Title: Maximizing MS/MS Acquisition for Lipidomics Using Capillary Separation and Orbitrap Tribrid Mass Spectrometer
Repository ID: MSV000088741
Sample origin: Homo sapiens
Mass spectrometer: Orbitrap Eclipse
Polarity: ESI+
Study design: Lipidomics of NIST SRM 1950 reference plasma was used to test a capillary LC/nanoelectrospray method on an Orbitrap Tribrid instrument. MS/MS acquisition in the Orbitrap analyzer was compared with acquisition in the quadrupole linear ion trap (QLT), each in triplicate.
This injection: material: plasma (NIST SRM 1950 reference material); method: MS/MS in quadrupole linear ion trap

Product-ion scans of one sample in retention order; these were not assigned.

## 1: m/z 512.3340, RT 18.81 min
productMz = [184.0380, 494.3640, 86.0711, 258.1360, 185.0401, 105.1120, 88.0910, 186.0940, 123.1190, 133.0441, 311.2581];
relInt = [100, 22, 7, 5, 4, 3, 3, 2, 2, 2, 2];

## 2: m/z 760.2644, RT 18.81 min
productMz = [283.2450, 184.0381, 282.3050, 85.0630, 95.1060, 81.0141, 239.2661, 83.0751, 109.1380, 222.2630, 185.0690, 123.1640, 240.2491, 69.0451];
relInt = [100, 60, 57, 15, 12, 8, 8, 8, 8, 8, 7, 7, 6, 5];

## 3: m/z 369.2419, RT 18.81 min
productMz = [313.2470, 57.0441, 257.1660, 147.1261, 149.1151, 161.1360, 299.0610, 201.1060, 135.1310, 167.0500, 81.0810, 175.0961, 215.1481, 123.1220];
relInt = [100, 79, 68, 26, 24, 22, 17, 15, 15, 13, 11, 10, 8, 8];

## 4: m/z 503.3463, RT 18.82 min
productMz = [391.2490, 447.3230, 347.1811, 362.3630, 503.3470, 403.2520, 291.1520, 441.3271, 56.9520, 385.2650, 442.2810, 344.3940, 485.3470, 270.3091];
relInt = [100, 81, 80, 54, 38, 25, 25, 15, 15, 13, 13, 10, 8, 8];

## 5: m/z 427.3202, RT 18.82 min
productMz = [203.1530, 185.1770, 139.1391, 297.2210, 353.2820, 149.1350, 157.1891, 167.1481, 241.0950];
relInt = [100, 31, 30, 5, 5, 3, 3, 3, 2];

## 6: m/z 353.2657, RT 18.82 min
productMz = [241.1490, 297.1820, 57.0731, 353.2610, 279.2190, 335.2740, 223.1270, 123.1190, 95.1220, 213.1840, 269.2250, 325.2560, 239.2560];
relInt = [100, 69, 53, 41, 21, 13, 7, 3, 3, 3, 3, 2, 2];

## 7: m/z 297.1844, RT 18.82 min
productMz = [241.1540, 57.0201, 297.1860, 279.2130, 223.1700, 227.0490, 133.0540, 213.1190, 199.0850, 197.1380, 68.9240, 83.0240, 81.0810, 185.0470];
relInt = [100, 80, 73, 63, 33, 13, 12, 10, 9, 7, 7, 7, 7, 6];

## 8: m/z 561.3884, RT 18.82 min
productMz = [184.0490, 104.1040, 543.4501, 133.0720, 525.3961, 86.1030, 502.3401, 95.0491, 393.1730, 109.0711, 258.0490, 397.0630, 307.2070, 315.0110];
relInt = [100, 81, 29, 14, 9, 8, 7, 7, 7, 6, 5, 5, 5, 5];

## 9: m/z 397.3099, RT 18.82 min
productMz = [341.2300, 379.2520, 315.1081, 333.0990, 128.9960, 57.0080, 95.0321, 83.0990, 97.0450, 81.0461, 119.0861, 71.0581, 109.0781, 174.9860];
relInt = [100, 59, 50, 50, 49, 45, 41, 32, 31, 30, 29, 28, 27, 26];

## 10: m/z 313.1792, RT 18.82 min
productMz = [57.0131, 258.0811, 57.9901, 91.0680, 257.0980, 92.0340, 148.9931, 202.0231, 201.0290, 150.0470, 225.1241, 55.0410, 81.0520];
relInt = [100, 46, 26, 16, 12, 10, 7, 7, 6, 5, 5, 4, 3];

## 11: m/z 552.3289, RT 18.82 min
productMz = [184.0011, 104.1151, 534.3881, 313.1780, 314.1811, 493.3711, 239.0390, 295.1790, 296.1700, 86.0541, 241.0440, 221.0470, 223.0280, 225.0291];
relInt = [100, 78, 20, 19, 17, 11, 10, 10, 8, 7, 6, 6, 5, 5];

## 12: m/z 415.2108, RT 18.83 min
productMz = [120.0760, 184.0611, 398.2840, 74.0130, 135.1120, 104.1281, 360.2750, 346.0250, 202.1040, 123.0380, 56.9500, 85.1120, 81.0530, 133.0580];
relInt = [100, 14, 8, 7, 6, 6, 5, 5, 5, 4, 4, 4, 4, 4];
